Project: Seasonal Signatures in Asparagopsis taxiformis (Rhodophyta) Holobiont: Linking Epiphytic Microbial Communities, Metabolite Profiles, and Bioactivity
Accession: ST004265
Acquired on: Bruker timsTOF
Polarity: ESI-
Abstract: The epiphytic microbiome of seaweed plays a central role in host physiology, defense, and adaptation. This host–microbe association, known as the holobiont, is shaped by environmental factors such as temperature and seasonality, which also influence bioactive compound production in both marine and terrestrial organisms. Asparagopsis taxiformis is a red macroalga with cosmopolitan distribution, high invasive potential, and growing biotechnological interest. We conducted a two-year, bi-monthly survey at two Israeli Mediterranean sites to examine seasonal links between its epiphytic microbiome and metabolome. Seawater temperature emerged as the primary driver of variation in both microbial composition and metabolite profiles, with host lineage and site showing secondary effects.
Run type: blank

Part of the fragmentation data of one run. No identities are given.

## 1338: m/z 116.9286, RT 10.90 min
100.9258/36
116.9285/100

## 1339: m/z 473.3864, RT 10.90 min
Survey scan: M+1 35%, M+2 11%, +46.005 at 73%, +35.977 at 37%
219.0879/9
387.2768/7
457.3526/6
473.3844/100

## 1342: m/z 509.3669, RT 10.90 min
363.1831/71
365.1811/100
433.2620/57
434.2680/51

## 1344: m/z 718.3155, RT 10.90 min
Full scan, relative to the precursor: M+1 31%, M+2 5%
312.2917/100
313.2939/22
514.2732/2

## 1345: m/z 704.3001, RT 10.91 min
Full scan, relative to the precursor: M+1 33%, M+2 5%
256.2664/3
312.2901/17
313.2969/3
641.5748/12
642.5762/100
643.5732/32
644.1295/3
644.5766/14
645.5804/3

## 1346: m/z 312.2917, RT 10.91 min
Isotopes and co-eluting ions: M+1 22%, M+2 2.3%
264.2701/39
312.2901/100

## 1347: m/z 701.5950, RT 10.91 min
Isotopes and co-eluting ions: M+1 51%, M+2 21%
312.2925/5
641.5726/100
642.5771/46
643.5762/14
644.5734/2

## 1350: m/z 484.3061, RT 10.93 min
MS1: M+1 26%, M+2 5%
422.2815/100

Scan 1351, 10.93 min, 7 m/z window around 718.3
312.2911/100
313.2942/23
423.0276/6
578.2687/2
718.3136/13
719.3176/4

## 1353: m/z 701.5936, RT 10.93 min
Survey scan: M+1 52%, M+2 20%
312.2925/4
641.5734/100
642.5753/59
643.5801/11

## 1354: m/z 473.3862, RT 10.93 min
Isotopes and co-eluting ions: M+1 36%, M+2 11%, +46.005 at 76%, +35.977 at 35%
219.0878/5
387.2755/10
457.3535/10
473.3853/100

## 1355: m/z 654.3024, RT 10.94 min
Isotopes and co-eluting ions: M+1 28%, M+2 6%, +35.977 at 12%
112.9855/3
115.0176/10
118.9925/10
145.0291/21
162.9815/9
171.0061/4
189.0174/15
312.2915/100
313.2960/20
356.3142/5
360.2907/3
437.2510/4
484.3054/54
485.3110/11
523.9659/4
617.4832/4

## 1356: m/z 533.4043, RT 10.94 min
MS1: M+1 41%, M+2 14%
457.3526/2
473.3853/100
474.3877/40
475.3846/6

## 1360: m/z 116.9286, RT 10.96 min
100.9261/33
116.9288/100

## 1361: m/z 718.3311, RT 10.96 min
312.2911/100
313.2945/16
314.2990/2

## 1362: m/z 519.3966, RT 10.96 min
126.9051/5
457.3611/5
473.3853/100
474.3839/37
475.3925/11

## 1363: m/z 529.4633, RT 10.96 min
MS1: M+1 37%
527.4527/21
529.4647/100

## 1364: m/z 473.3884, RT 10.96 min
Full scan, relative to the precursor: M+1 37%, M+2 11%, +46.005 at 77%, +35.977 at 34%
196.1440/3
219.0891/9
387.2794/9
457.0509/4
457.3569/3
458.3545/6
473.3846/100

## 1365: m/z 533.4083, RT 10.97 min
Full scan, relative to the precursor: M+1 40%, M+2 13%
473.3859/100
474.3892/37
475.3895/7

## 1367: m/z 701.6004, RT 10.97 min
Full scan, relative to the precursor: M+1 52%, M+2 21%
312.2928/3
641.5737/100
642.5757/53
643.5730/13

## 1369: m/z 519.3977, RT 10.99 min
112.9777/5
438.6665/5
457.3534/7
473.3852/100
474.3872/37
475.3861/11

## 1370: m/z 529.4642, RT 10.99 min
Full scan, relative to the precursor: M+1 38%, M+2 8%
527.4485/15
529.4626/100

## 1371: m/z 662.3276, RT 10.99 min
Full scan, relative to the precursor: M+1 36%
363.1834/29
364.1896/10
478.2875/11
531.3735/38
532.3757/20
558.7697/10
601.4499/40
602.4500/21
617.4851/100
618.4847/22

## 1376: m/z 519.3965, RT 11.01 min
473.3859/100
474.3869/34
475.3696/8
475.3901/5

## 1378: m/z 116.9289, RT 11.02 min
100.9261/32
116.9288/100

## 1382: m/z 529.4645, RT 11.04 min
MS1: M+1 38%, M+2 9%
527.4443/27
529.4634/100

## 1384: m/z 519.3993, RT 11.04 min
458.3566/13
473.3851/100
474.3870/40
475.3860/21

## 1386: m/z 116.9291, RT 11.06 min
100.9261/32
116.9285/100

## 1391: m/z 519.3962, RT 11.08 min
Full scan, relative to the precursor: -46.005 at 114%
473.3863/100
474.3875/50
475.3893/6

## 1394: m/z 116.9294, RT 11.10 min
100.9263/34
116.9287/100

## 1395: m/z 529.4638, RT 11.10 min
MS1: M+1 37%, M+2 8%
528.4412/6
528.4567/6
529.4642/100

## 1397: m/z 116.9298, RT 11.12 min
100.9260/41
116.9288/100

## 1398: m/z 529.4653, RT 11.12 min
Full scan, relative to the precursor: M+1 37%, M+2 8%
527.4446/10
529.4637/100

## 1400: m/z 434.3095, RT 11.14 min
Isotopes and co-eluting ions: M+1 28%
312.2930/100

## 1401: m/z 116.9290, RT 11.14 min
100.1285/1
100.9261/37
116.9288/100

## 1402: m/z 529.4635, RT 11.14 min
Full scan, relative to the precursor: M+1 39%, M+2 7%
527.4568/6
529.4625/100

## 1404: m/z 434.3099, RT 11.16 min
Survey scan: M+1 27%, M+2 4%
312.2948/100

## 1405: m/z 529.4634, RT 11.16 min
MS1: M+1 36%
367.1624/4
529.4633/100

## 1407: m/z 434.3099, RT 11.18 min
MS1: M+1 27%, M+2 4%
126.9059/51
312.2941/100

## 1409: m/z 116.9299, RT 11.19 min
100.4491/1
100.9263/41
116.9288/100

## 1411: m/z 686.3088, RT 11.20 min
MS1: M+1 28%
116.9275/9
134.8938/6
312.2873/10
516.2885/8
641.5760/100
642.5505/6
642.5793/28

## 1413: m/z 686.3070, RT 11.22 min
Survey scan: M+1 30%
134.8950/24
312.2855/8
641.5739/100
642.5767/26

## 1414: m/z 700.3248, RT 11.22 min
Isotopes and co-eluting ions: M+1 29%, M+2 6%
113.0606/3
140.0193/2
312.2917/13
313.2973/4
476.2787/2
516.2925/4
641.5733/100
641.6157/2
642.5755/27
643.5711/4

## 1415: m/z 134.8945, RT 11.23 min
100.9261/10
134.8940/100

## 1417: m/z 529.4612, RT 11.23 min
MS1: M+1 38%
529.4651/100

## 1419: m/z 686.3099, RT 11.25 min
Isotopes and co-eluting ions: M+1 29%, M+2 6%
130.9441/8
327.2074/9
641.5750/100
642.5698/38

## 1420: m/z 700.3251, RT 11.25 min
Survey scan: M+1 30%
312.2912/19
313.2950/3
476.2778/4
496.2903/4
516.2833/2
641.5744/100
642.5388/3
642.5772/41
643.5780/3

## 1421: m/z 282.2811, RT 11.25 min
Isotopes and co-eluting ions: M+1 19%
281.2500/100

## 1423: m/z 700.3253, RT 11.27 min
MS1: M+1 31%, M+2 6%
312.2899/22
313.2946/8
456.2679/4
476.2755/3
516.2915/3
517.2933/3
540.2730/3
641.5741/100
642.5743/33
643.5729/2
698.6252/2

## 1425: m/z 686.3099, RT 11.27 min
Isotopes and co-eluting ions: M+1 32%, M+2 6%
312.2895/21
313.2919/8
641.5739/100
642.5710/30

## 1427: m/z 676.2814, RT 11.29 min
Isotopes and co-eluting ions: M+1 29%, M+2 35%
126.9065/100
508.7677/79
